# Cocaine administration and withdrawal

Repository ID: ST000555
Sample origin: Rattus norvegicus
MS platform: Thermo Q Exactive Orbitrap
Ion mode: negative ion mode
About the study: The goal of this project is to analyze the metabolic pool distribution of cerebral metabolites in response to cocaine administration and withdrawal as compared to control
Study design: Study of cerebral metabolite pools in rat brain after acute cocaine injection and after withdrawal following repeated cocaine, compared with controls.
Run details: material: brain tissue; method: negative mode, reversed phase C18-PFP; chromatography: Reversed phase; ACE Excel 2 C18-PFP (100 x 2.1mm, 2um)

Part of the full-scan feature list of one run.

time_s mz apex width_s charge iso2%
33 233.0 9.2e4 2 1 6
35 259.0 3.1e5 2 1 5
35 133.0 2.2e5 2 1 -
35 115.0 7.4e4 3 1 -
35 528.7 5.4e4 2 - -
35 96.9 7.6e5 2 - -
35 171.0 7.1e5 2 1 2
35 145.0 6.0e5 2 - -
35 269.0 5.0e5 2 1 -
35 292.9 2.8e5 2 - -
35 117.0 2.7e5 2 1 1
35 366.8 2.6e5 2 - -
35 101.0 2.5e5 2 - -
35 356.9 2.4e5 2 - -
35 147.0 1.8e5 4 - -
35 343.0 1.4e5 2 1 3
35 430.9 1.3e5 2 1 -
35 454.8 1.2e5 2 - -
35 440.7 9.4e4 2 - -
35 390.7 7.9e4 2 - -
35 399.1 5.9e4 2 - -
35 464.8 5.2e4 2 1 -
36 300.1 1.1e5 2 1 -
36 174.1 1.1e5 2 - -
36 397.9 7.4e4 2 - -
36 188.0 6.9e4 2 1 -
36 243.0 6.0e4 2 - -
36 238.0 1.8e5 2 - -
36 672.6 5.8e4 3 - -
36 335.9 5.6e4 2 - -
36 175.0 5.3e4 2 - -
36 378.0 5.2e4 2 - -
36 475.9 4.9e4 3 - -
36 140.0 4.4e5 2 1 -
36 280.1 9.7e4 2 - -
36 157.0 9.6e4 2 1 -
36 518.9 8.4e4 3 1 -
36 421.0 7.4e4 2 1 -
37 333.1 1.9e6 2 1 3
37 146.0 1.4e6 2 - -
37 244.0 6.0e5 2 - -
37 258.0 2.8e5 2 - -
37 469.8 1.8e5 2 1 -
37 329.0 1.6e5 2 1 -
37 464.0 1.2e5 2 - -
37 323.1 1.2e5 2 - -
37 565.1 1.2e5 2 1 -
37 132.0 1.1e5 2 - -
37 102.1 1.1e5 2 - -
37 561.9 1.0e5 2 - -
37 604.9 9.4e4 2 - -
37 427.0 8.8e4 2 - -
37 281.1 8.3e4 2 - -
37 793.8 6.6e4 1 - -
37 745.0 6.4e4 2 - -
37 128.0 6.4e4 2 - -
37 287.0 6.3e4 2 - -
37 787.9 6.1e4 2 1 24
37 656.8 5.3e4 2 - -
37 195.0 1.6e6 2 1 2
37 218.0 2.8e5 2 - -
37 652.9 7.9e4 1 - -
37 220.1 7.7e4 2 - -
38 165.1 2.1e5 2 - -
38 135.0 1.5e5 2 - -
38 302.3 7.6e4 3 - -
38 606.1 1.7e5 2 - -
38 104.0 8.5e4 3 - -
38 236.1 8.1e4 2 - -
39 214.1 8.0e5 3 1 3
39 124.0 5.2e5 3 1 5
39 245.0 1.4e5 3 1 -
39 266.9 6.4e4 4 - -
39 183.0 6.3e4 2 - -
39 366.7 5.8e4 1 - -
39 282.9 5.5e4 2 - -
39 145.0 6.6e5 3 - -
39 88.1 8.2e4 3 - -
39 304.0 7.3e4 2 - -
39 400.9 6.7e4 4 - -
39 324.1 5.3e4 4 - -
40 118.1 2.5e5 2 - -
40 332.1 1.6e5 2 - -
40 318.0 1.1e5 3 1 -
40 298.0 1.1e5 2 1 13
40 393.9 9.4e4 3 - -
40 286.0 8.8e4 2 - -
40 117.0 8.5e4 3 - -
40 305.1 7.5e4 3 - -
40 179.0 2.1e6 2 1 2
40 186.1 6.5e5 2 1 5
40 366.0 3.9e5 2 1 13
40 359.0 3.7e5 2 1 -
40 325.0 2.8e5 2 1 8
40 119.1 2.6e5 2 1 -
40 185.1 2.4e5 3 - -
40 161.0 1.9e5 3 1 -
40 365.2 1.7e5 2 - -
40 101.0 1.6e5 3 - -
40 143.0 8.8e4 2 - -
